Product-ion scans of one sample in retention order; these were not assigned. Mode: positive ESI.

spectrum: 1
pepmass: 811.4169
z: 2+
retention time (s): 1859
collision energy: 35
#mz	I(rel)
308.286	3
666.049	22
666.862	5
672.031	2
680.056	69
680.972	14
722.630	18
723.475	4
727.660	7
728.583	3
736.571	100
737.329	21
737.996	3
788.084	18
788.914	4
792.857	4
793.623	7
994.402	4
995.357	3
1065.448	8
1066.433	9
1067.449	2
1164.430	15
1165.453	15
1166.483	5
1221.478	10
1222.510	10
1358.647	2
END

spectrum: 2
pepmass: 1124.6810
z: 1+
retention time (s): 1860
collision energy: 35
#mz	I(rel)
864.494	3
949.628	2
994.505	4
995.567	9
1037.555	2
1038.572	7
1065.666	47
1066.538	100
1067.480	9
1096.592	3
1105.733	11
1106.640	27
1107.639	3
END

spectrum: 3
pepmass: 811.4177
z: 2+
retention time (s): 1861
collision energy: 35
#mz	I(rel)
308.275	3
538.307	3
665.777	11
666.511	15
671.158	2
671.858	2
680.051	65
680.909	15
722.641	18
723.437	5
727.662	5
728.419	4
736.602	100
737.443	20
788.143	14
789.126	4
792.676	2
793.410	5
794.120	3
994.370	4
995.449	3
1065.496	8
1066.434	6
1067.436	2
1136.468	2
1164.469	18
1165.455	15
1166.540	5
1221.477	8
1222.435	9
1223.484	4
END

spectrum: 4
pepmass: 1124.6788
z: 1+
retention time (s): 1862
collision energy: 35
#mz	I(rel)
863.656	2
864.523	3
994.475	4
995.541	8
1037.548	2
1038.576	6
1065.586	33
1066.557	100
1067.594	6
1096.571	3
1105.570	7
1106.550	26
END

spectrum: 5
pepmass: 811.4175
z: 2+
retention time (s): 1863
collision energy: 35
#mz	I(rel)
308.179	3
456.340	2
533.505	2
538.274	2
666.116	28
666.853	9
671.875	3
680.081	83
680.941	20
722.703	26
723.343	4
727.593	6
728.526	4
736.301	45
736.962	100
788.322	22
793.211	9
794.075	4
994.389	4
995.379	3
1065.394	7
1066.395	9
1067.495	3
1136.385	2
1164.413	21
1165.487	20
1166.457	5
1221.481	10
1222.454	11
1223.537	4
END

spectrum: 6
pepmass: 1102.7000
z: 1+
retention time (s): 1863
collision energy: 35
#mz	I(rel)
339.094	9
357.079	4
358.170	2
391.269	4
485.354	15
486.249	15
487.193	7
504.120	7
505.337	6
514.345	3
536.221	3
537.123	2
598.473	2
599.403	3
607.311	9
608.449	9
619.813	2
632.406	3
633.113	3
647.358	22
648.266	18
665.245	74
666.295	100
746.503	4
835.386	2
874.202	4
875.259	2
892.477	8
893.410	4
971.140	5
989.422	4
1044.443	25
1074.423	2
1083.748	5
1084.655	31
END

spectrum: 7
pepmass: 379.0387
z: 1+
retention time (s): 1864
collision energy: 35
#mz	I(rel)
309.960	100
311.003	60
END

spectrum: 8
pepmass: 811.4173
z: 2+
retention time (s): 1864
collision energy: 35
#mz	I(rel)
308.199	4
439.261	2
657.499	3
666.076	24
666.903	3
671.293	3
679.793	30
680.477	41
681.438	4
722.586	19
723.433	4
727.231	2
728.034	6
736.582	100
737.472	16
780.334	2
788.151	16
789.013	4
793.006	7
793.927	5
994.386	6
995.382	3
1065.406	8
1066.448	7
1164.460	19
1165.455	13
1166.441	4
1221.463	11
1222.510	8
1223.543	4
END

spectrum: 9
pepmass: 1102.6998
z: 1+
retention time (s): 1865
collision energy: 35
#mz	I(rel)
339.201	7
340.292	4
356.920	2
372.212	4
391.448	2
392.410	3
485.224	19
486.229	18
487.255	6
504.079	3
504.973	3
514.237	3
537.332	4
599.243	3
607.279	10
608.333	8
633.077	2
647.245	19
648.192	28
665.289	64
666.255	100
746.125	4
834.367	6
835.296	2
860.104	3
874.447	3
892.376	8
893.277	9
971.431	5
989.649	5
1043.165	3
1044.280	32
1056.441	3
1074.630	2
1083.859	15
1084.653	27
END

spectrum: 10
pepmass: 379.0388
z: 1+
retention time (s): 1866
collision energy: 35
#mz	I(rel)
309.968	100
310.959	91
END

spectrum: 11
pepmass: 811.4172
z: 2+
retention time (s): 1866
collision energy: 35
#mz	I(rel)
308.132	3
666.073	22
667.001	4
671.142	2
680.050	74
680.957	11
722.592	17
723.515	5
727.741	7
728.690	2
736.567	100
737.449	14
787.790	9
788.517	14
793.108	7
793.981	4
994.387	3
995.428	3
1065.416	10
1066.367	6
1164.449	19
1165.509	15
1166.447	5
1221.436	10
1222.472	7
1223.477	3
END

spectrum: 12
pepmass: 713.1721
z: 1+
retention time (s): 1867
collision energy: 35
#mz	I(rel)
260.061	4
328.071	4
331.178	3
345.176	3
346.089	3
353.097	7
361.080	100
END

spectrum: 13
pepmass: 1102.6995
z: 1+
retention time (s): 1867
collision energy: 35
#mz	I(rel)
339.057	8
357.170	6
372.352	3
391.362	3
392.145	4
485.308	23
486.243	23
487.192	7
504.127	6
505.375	5
514.241	5
515.211	5
598.331	5
599.296	3
607.140	9
608.249	12
619.543	4
620.382	3
633.224	4
638.259	3
647.291	29
648.409	26
665.195	84
666.288	100
746.486	4
835.339	3
874.374	3
891.676	3
892.368	7
893.356	6
971.283	6
989.315	6
1044.290	28
1074.341	2
1083.236	8
1084.563	34
END

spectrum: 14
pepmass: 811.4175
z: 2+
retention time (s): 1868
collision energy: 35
#mz	I(rel)
308.264	3
666.107	23
666.999	5
671.374	3
680.050	71
680.987	9
722.602	18
723.439	3
727.992	6
736.578	100
737.419	13
780.192	2
788.097	16
788.865	3
793.052	7
793.874	3
994.413	4
995.409	3
1065.394	10
1066.415	4
1164.465	18
1165.424	15
1166.439	4
1221.475	10
1222.485	7
1223.473	3
END

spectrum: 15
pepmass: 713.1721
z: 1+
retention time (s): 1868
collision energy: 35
#mz	I(rel)
260.146	4
328.092	4
331.034	3
345.037	2
346.178	3
353.004	7
361.069	100
END

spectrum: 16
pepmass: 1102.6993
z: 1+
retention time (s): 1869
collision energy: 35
#mz	I(rel)
339.272	7
357.098	4
372.433	2
392.273	5
485.296	18
486.274	17
487.276	3
504.342	3
505.200	5
514.190	6
515.161	2
536.101	5
537.194	2
598.455	2
607.177	10
608.317	12
633.336	3
647.223	26
648.175	24
665.255	100
666.280	92
713.432	3
745.360	3
746.362	4
834.458	6
835.342	4
860.251	3
892.472	11
893.421	7
971.380	4
989.055	3
989.682	4
1043.672	13
1044.498	19
1083.597	7
1084.639	36
END

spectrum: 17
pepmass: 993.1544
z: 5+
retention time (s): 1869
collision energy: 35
#mz	I(rel)
665.994	12
700.511	66
736.697	17
755.885	32
764.453	81
820.962	74
830.581	20
849.501	17
892.645	23
911.671	43
917.818	30
934.620	50
944.731	93
949.182	54
998.738	15
1048.263	96
1049.142	15
1064.434	25
1065.143	30
1104.466	67
1105.234	100
1106.026	12
1107.186	85
1114.215	23
1144.584	52
1187.588	19
1188.836	37
1207.740	33
1235.836	43
1236.712	25
1273.850	76
1274.740	28
1366.991	13
1367.930	12
1376.084	22
1376.728	42
END

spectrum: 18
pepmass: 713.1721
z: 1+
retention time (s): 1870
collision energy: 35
#mz	I(rel)
260.048	4
328.034	5
331.108	4
345.096	3
346.149	4
353.121	6
361.042	100
END

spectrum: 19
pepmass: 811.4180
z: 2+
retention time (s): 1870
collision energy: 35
#mz	I(rel)
308.269	4
456.256	2
665.994	20
666.959	6
680.045	66
680.999	10
722.352	8
723.068	9
727.559	7
728.449	4
736.549	100
737.446	14
788.050	16
788.919	4
792.720	3
793.496	7
994.361	4
995.401	3
1065.377	10
1066.402	5
1164.397	18
1165.421	14
1166.553	3
1221.460	9
1222.423	8
1223.331	3
END

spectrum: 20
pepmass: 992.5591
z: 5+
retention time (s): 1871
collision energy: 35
#mz	I(rel)
698.997	11
700.455	48
736.838	16
755.655	13
764.564	49
821.046	36
830.465	17
836.241	11
849.690	11
892.413	11
893.108	14
911.498	14
917.680	10
934.671	36
944.554	31
945.327	13
948.945	29
949.617	16
998.602	13
1048.276	100
1064.626	32
1104.516	57
1105.162	56
1106.088	9
1107.130	51
1114.318	18
1144.656	24
1187.770	11
1188.716	20
1189.597	8
1207.372	31
1235.765	54
1273.869	44
1274.652	9
1367.438	8
1376.515	57
END

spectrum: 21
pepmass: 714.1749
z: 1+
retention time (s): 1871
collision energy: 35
#mz	I(rel)
260.099	4
328.154	4
331.132	4
345.075	3
346.075	4
353.015	8
361.110	100
362.198	19
END

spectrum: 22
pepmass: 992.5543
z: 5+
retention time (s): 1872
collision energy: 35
#mz	I(rel)
699.265	15
700.492	23
755.692	14
756.442	9
764.317	23
764.922	14
805.333	7
821.000	34
830.523	16
836.224	9
849.343	12
892.631	13
911.555	12
917.884	9
934.392	18
944.704	31
949.118	40
998.566	9
1048.049	53
1048.806	16
1064.654	34
1104.749	100
1105.690	13
1107.104	53
1114.215	17
1144.968	33
1182.099	10
1187.427	15
1188.720	24
1207.261	21
1207.984	9
1235.673	28
1273.941	38
1274.809	8
1376.234	29
1377.102	18
END

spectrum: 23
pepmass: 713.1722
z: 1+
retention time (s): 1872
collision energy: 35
#mz	I(rel)
260.167	4
327.981	4
331.124	4
345.097	3
346.090	4
353.122	7
361.115	100
END

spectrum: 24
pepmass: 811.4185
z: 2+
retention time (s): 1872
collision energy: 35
#mz	I(rel)
308.201	4
439.191	2
666.049	22
666.944	5
671.301	4
679.768	42
680.471	35
722.593	19
723.464	4
727.595	6
728.361	3
736.558	100
737.444	14
787.782	9
788.556	10
793.150	9
793.934	4
994.339	4
995.398	2
1065.315	9
1066.401	5
1164.472	23
1165.479	15
1166.461	4
1221.395	10
1222.450	8
1223.478	2
END

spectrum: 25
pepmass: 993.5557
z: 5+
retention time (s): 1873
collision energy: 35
#mz	I(rel)
698.985	12
700.636	41
755.721	15
756.471	13
764.589	53
821.042	41
822.044	15
830.666	15
892.762	13
911.802	13
918.111	22
934.404	17
935.040	19
944.274	14
944.897	41
949.191	39
1048.291	85
1049.346	14
1064.438	15
1065.124	30
1104.750	100
1105.651	40
1107.203	68
1108.067	18
1114.330	14
1144.791	29
1187.525	10
1188.814	24
1207.370	20
1208.154	13
1235.840	39
1236.587	17
1273.920	50
1376.344	35
1377.153	19
1377.964	12
END

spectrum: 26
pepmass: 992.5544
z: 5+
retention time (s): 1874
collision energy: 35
#mz	I(rel)
699.201	16
700.280	32
701.038	21
736.749	16
755.780	17
764.320	42
764.999	14
821.074	44
849.661	14
892.612	21
911.642	24
934.409	14
935.109	25
944.742	48
949.227	65
1048.224	81
1049.213	13
1064.436	22
1065.042	22
1104.718	100
1105.592	30
1107.291	38
1114.656	13
1144.697	19
1182.463	15
1187.432	12
1188.832	29
1207.110	16
1207.772	11
1235.441	20
1236.360	29
1245.452	15
1273.721	43
1274.418	25
1376.453	45
1377.153	24
END

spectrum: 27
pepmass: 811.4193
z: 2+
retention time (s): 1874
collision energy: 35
#mz	I(rel)
308.159	2
665.837	11
666.472	16
671.104	3
679.749	31
680.432	46
722.633	19
723.578	4
727.511	5
728.467	3
736.599	100
737.389	17
738.100	2
787.844	10
788.469	10
792.671	3
793.337	6
794.094	4
994.409	5
995.445	2
1065.395	7
1066.416	6
1067.315	2
1164.446	20
1165.493	14
1166.476	5
1221.433	9
1222.448	9
1223.473	3
END

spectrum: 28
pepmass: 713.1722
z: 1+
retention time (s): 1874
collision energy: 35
#mz	I(rel)
260.065	5
328.008	5
331.067	5
345.124	3
346.143	4
353.102	8
361.073	100
END

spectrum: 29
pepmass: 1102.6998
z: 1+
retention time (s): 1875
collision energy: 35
#mz	I(rel)
339.219	8
357.306	3
372.176	3
391.088	4
392.227	3
485.225	29
486.217	25
487.245	5
504.315	5
505.283	7
514.271	6
536.137	3
598.310	4
599.312	4
607.288	12
608.329	12
632.243	5
633.451	3
647.237	29
648.312	44
665.239	93
666.283	100
745.336	4
746.243	4
834.638	4
835.425	4
891.329	5
892.316	10
893.424	5
971.496	10
989.525	4
1043.381	9
1044.406	27
1074.507	7
1083.469	8
1084.543	44
END

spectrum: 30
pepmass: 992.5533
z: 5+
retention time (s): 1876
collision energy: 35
#mz	I(rel)
699.022	10
700.312	30
700.932	14
736.749	13
755.690	12
764.602	41
792.913	9
821.036	37
830.668	13
877.621	9
892.754	14
911.821	12
918.005	20
934.308	17
935.250	17
944.595	28
945.246	7
949.040	37
998.431	14
1048.187	52
1064.698	27
1104.726	100
1107.134	67
1114.308	19
1144.465	14
1145.146	14
1187.396	12
1188.700	25
1207.279	12
1235.713	28
1236.771	23
1245.431	18
1273.705	29
1274.326	21
1376.280	35
1376.986	10
END

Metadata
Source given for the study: Spinacia oleracea
Acquired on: LTQ-FT (Thermo Fisher Scientific)
Run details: cultivar: Nihon; treatment: UV cut film; tissue: leaf
Repository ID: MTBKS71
